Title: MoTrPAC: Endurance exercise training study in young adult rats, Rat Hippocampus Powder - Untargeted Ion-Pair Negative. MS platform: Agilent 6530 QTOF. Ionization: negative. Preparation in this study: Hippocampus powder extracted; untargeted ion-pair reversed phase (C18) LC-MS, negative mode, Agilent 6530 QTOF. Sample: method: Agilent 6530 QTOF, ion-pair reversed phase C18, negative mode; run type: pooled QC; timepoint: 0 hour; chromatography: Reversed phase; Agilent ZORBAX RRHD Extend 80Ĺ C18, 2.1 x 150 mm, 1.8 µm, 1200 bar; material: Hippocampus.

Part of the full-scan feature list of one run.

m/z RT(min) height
771.033 13.14 2.1e3
513.996 13.14 1.6e3
553.011 13.14 1.5e3
513.023 13.14 1.4e3
867.039 13.14 1.4e3
517.012 13.14 1.3e3
678.032 13.14 1.3e3
951.056 13.14 1.2e3
759.032 13.15 2.5e3
619.033 13.15 2.3e3
539.034 13.15 1.2e3
599.029 13.17 2.3e3
457.182 13.17 2.2e3
855.043 13.17 2.0e3
463.131 13.17 1.8e3
857.037 13.17 1.5e3
885.043 13.17 1.5e3
903.043 13.17 1.4e3
660.044 13.17 1.4e3
738.031 13.17 1.3e3
491.011 13.17 1.3e3
460.156 13.17 1.3e3
766.037 13.17 1.2e3
684.036 13.17 1.1e3
375.179 13.19 3.8e3
677.032 13.19 3.0e3
767.037 13.19 2.3e3
665.041 13.19 2.3e3
589.031 13.19 2.1e3
545.026 13.19 2.1e3
789.035 13.19 2.0e3
561.024 13.19 1.8e3
610.039 13.19 1.5e3
503.016 13.19 1.3e3
770.042 13.19 1.3e3
485.016 13.19 1.1e3
607.034 13.20 2.1e3
582.026 13.20 1.4e3
602.034 13.20 1.4e3
672.041 13.20 1.2e3
581.023 13.22 2.3e3
795.042 13.22 2.1e3
831.044 13.22 1.8e3
911.050 13.22 1.4e3
901.046 13.22 1.3e3
587.022 13.24 3.0e3
571.031 13.24 2.0e3
473.011 13.24 1.5e3
487.017 13.24 1.5e3
614.036 13.24 1.2e3
455.013 13.24 1.2e3
392.978 13.24 1.1e3
711.046 13.25 2.7e3
569.024 13.25 2.6e3
715.047 13.25 2.6e3
653.040 13.25 2.3e3
537.021 13.25 2.1e3
531.018 13.25 1.9e3
676.032 13.25 1.8e3
863.047 13.25 1.8e3
754.035 13.25 1.5e3
509.017 13.25 1.5e3
984.998 13.25 1.4e3
937.052 13.25 1.4e3
706.046 13.25 1.4e3
782.042 13.25 1.4e3
564.029 13.25 1.1e3
661.038 13.27 3.4e3
605.027 13.27 2.5e3
583.026 13.27 2.5e3
609.034 13.27 2.4e3
519.022 13.27 2.2e3
561.030 13.27 2.0e3
557.019 13.27 1.8e3
513.996 13.27 1.6e3
720.033 13.27 1.5e3
875.054 13.27 1.5e3
662.031 13.27 1.5e3
477.012 13.27 1.3e3
521.011 13.27 1.3e3
618.024 13.27 1.2e3
824.042 13.27 1.1e3
808.046 13.27 1.1e3
792.051 13.27 1.1e3
60.265 13.27 1.0e3
469.028 13.29 4.2e3
651.036 13.29 3.8e3
657.033 13.29 2.8e3
623.036 13.29 2.8e3
505.012 13.29 2.6e3
575.033 13.29 2.3e3
549.019 13.29 2.2e3
565.028 13.29 2.2e3
881.049 13.29 1.9e3
305.022 13.29 1.8e3
573.023 13.29 1.8e3
692.039 13.29 1.7e3
620.028 13.29 1.7e3
523.010 13.29 1.6e3
608.035 13.29 1.6e3
929.052 13.29 1.6e3
632.038 13.29 1.5e3
818.042 13.29 1.4e3
915.042 13.29 1.4e3
638.043 13.29 1.4e3
640.038 13.29 1.3e3
499.022 13.29 1.3e3
50.034 13.29 1.3e3
798.039 13.29 1.2e3
568.022 13.29 1.2e3
592.039 13.29 1.2e3
604.032 13.29 1.2e3
598.030 13.29 1.2e3
840.062 13.29 1.1e3
551.030 13.30 3.5e3
593.024 13.30 3.2e3
767.049 13.30 3.0e3
634.033 13.30 1.6e3
632.027 13.30 1.6e3
668.024 13.30 1.5e3
61.054 13.30 1.3e3
746.051 13.30 1.3e3
786.037 13.30 1.3e3
810.054 13.30 1.3e3
60.226 13.30 1.3e3
979.055 13.30 1.2e3
818.057 13.30 1.1e3
941.057 13.30 1.1e3
965.055 13.30 1.1e3
627.029 13.32 2.8e3
615.035 13.32 2.8e3
543.025 13.32 1.9e3
710.041 13.32 1.8e3
640.034 13.32 1.7e3
873.038 13.32 1.7e3
812.046 13.32 1.7e3
726.040 13.32 1.6e3
535.021 13.32 1.5e3
913.052 13.32 1.5e3
806.034 13.32 1.4e3
497.239 13.32 1.2e3
935.060 13.32 1.1e3
603.030 13.34 2.4e3
597.031 13.34 2.4e3
821.041 13.34 2.3e3
511.018 13.34 2.3e3
585.023 13.34 2.2e3
563.022 13.34 2.0e3
648.040 13.34 1.7e3
491.005 13.34 1.6e3
525.018 13.34 1.4e3
601.321 13.34 1.4e3
50.000 13.34 1.4e3
675.033 13.35 3.5e3
681.025 13.35 2.9e3
649.035 13.35 2.7e3
472.003 13.35 2.6e3
855.048 13.35 2.5e3
621.030 13.35 2.3e3
718.038 13.35 2.1e3
849.047 13.35 2.0e3
567.026 13.35 1.8e3
895.051 13.35 1.8e3
776.051 13.35 1.7e3
533.022 13.35 1.6e3
630.028 13.35 1.6e3
875.043 13.35 1.6e3
909.052 13.35 1.5e3
559.016 13.35 1.5e3
740.037 13.35 1.4e3
515.009 13.35 1.3e3
677.034 13.37 3.3e3
641.032 13.37 3.0e3
673.034 13.37 3.0e3
799.047 13.37 2.7e3
701.043 13.37 2.7e3
595.024 13.37 2.7e3
539.019 13.37 1.9e3
474.991 13.37 1.9e3
672.044 13.37 1.7e3
732.046 13.37 1.5e3
612.046 13.37 1.5e3
955.049 13.37 1.5e3
734.039 13.37 1.4e3
576.034 13.37 1.2e3
584.033 13.37 1.2e3
697.038 13.39 4.1e3
633.034 13.39 3.5e3
689.037 13.39 3.2e3
841.046 13.39 3.1e3
837.045 13.39 3.1e3
579.021 13.39 2.7e3
635.031 13.39 2.6e3
685.041 13.39 2.4e3
623.023 13.39 2.3e3
867.050 13.39 2.1e3
656.040 13.39 1.8e3
919.042 13.39 1.8e3
515.022 13.39 1.8e3
670.040 13.39 1.8e3
